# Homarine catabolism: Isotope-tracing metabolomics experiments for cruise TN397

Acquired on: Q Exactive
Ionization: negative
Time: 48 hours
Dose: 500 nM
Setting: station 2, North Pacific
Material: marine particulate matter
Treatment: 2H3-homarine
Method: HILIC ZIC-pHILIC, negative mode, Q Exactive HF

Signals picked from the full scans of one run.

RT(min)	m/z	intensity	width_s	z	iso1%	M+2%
20.92	158.016	4.4e4	6	-	-	-
20.94	203.093	6.8e4	50	-	-	-
20.94	93.019	5.2e4	10	-	-	-
20.95	137.940	1.5e5	136	-	-	-
20.95	96.044	5.6e4	40	-	-	-
20.97	135.944	3.8e5	214	-	-	-
20.97	157.011	7.1e4	58	-	-	-
20.97	227.058	5.3e4	8	-	-	-
20.99	61.998	8.5e4	4	-	-	-
21.00	105.045	4.8e5	10	-	-	-
21.05	61.008	9.5e4	18	-	-	-
21.05	61.003	8.8e4	21	-	-	-
21.05	159.030	8.4e4	18	-	-	-
21.05	83.993	6.9e4	70	-	-	-
21.05	158.035	6.4e4	21	-	-	-
21.05	118.004	5.4e4	20	-	-	-
21.05	230.105	4.9e4	15	-	-	-
21.06	147.056	5.4e4	12	-	-	-
21.08	214.081	1.1e5	44	-	-	-
21.08	164.939	4.6e4	11	-	-	-
21.09	61.027	1.1e5	11	-	-	-
21.09	66.017	5.4e4	14	-	-	-
21.09	203.057	4.7e4	17	-	-	-
21.11	86.024	4.8e5	72	-	-	-
21.11	94.004	1.1e5	19	-	-	-
21.11	119.060	9.4e4	71	-	-	-
21.11	137.054	5.4e4	41	-	-	-
21.11	141.066	4.8e4	84	-	-	-
21.12	97.040	4.6e5	76	-	-	-
21.12	144.056	1.8e5	79	-	-	-
21.12	117.020	1.1e5	29	-	-	-
21.12	123.030	6.9e4	12	-	-	-
21.12	169.051	6.8e4	84	-	-	-
21.12	68.024	6.4e4	33	-	-	-
21.12	93.045	6.1e4	67	-	-	-
21.12	148.062	5.7e4	22	-	-	-
21.12	80.024	5.0e4	8	-	-	-
21.14	156.942	7.1e4	84	-	-	-
21.16	61.027	1.1e5	21	-	-	-
21.16	107.037	6.6e4	12	-	-	-
21.16	121.059	5.9e4	9	-	-	-
21.16	232.084	4.9e4	10	-	-	-
21.16	256.947	4.5e4	42	-	-	-
21.16	155.035	4.4e4	8	-	-	-
21.17	207.953	5.5e4	56	-	-	-
21.19	214.081	7.6e4	12	-	-	-
21.19	111.936	4.4e4	12	-	-	-
21.20	61.017	6.2e5	4	-	-	-
21.20	133.984	1.8e5	199	-	-	-
21.20	61.009	9.8e4	19	-	-	-
21.22	98.966	5.5e5	19	-	-	-
21.22	196.062	5.5e4	6	-	-	-
21.26	61.017	6.3e5	9	-	-	-
21.26	61.998	9.8e4	19	-	-	-
21.26	174.078	7.2e4	65	-	-	-
21.26	180.077	5.4e4	58	-	-	-
21.28	101.023	1.4e5	365	-	-	-
21.29	61.010	1.0e5	9	-	-	-
21.29	228.070	4.4e4	14	-	-	-
21.33	84.044	4.8e4	21	-	-	-
21.37	61.036	8.2e4	6	-	-	-
21.37	126.019	5.0e4	10	-	-	-
21.37	118.004	4.8e4	36	-	-	-
21.37	217.073	4.5e4	9	-	-	-
21.39	117.019	1.0e5	8	-	-	-
21.39	158.072	7.2e4	42	-	-	-
21.39	204.089	6.7e4	19	-	-	-
21.39	199.062	6.0e4	21	-	-	-
21.39	92.013	4.7e4	34	-	-	-
21.40	81.045	5.6e5	16	-	-	-
21.40	184.062	1.0e5	11	-	-	-
21.40	156.056	7.1e4	40	-	-	-
21.40	109.003	5.1e4	28	-	-	-
21.40	69.016	5.0e4	9	-	-	-
21.40	181.073	4.7e4	6	-	-	-
21.42	214.081	7.7e4	26	-	-	-
21.42	164.939	5.9e4	32	-	-	-
21.43	82.040	5.9e5	60	-	-	-
21.43	105.045	5.7e5	30	-	-	-
21.43	61.017	4.4e5	6	-	-	-
21.43	107.043	3.9e5	119	-	-	-
21.43	98.024	3.9e5	130	-	-	-
21.43	137.035	2.4e5	80	-	-	-
21.43	200.057	7.0e4	146	-	-	-
21.43	135.038	5.8e4	20	-	-	-
21.43	203.057	5.5e4	33	-	-	-
21.43	93.019	5.3e4	30	-	-	-
21.43	80.024	5.2e4	18	-	-	-
21.45	108.019	4.0e5	20	-	-	-
21.45	113.035	2.2e5	130	-	-	-
21.45	190.073	1.4e5	9	-	-	-
21.45	100.985	1.2e5	252	-	-	-
21.45	176.082	6.1e4	63	-	-	-
21.45	168.041	5.5e4	14	-	-	-
21.45	107.060	5.1e4	20	-	-	-
21.45	112.051	5.0e4	24	-	-	-
21.45	103.039	4.5e4	24	-	-	-
21.45	272.924	4.5e4	7	-	-	-
21.46	167.057	5.7e4	18	-	-	-
21.46	168.077	5.1e4	14	-	-	-
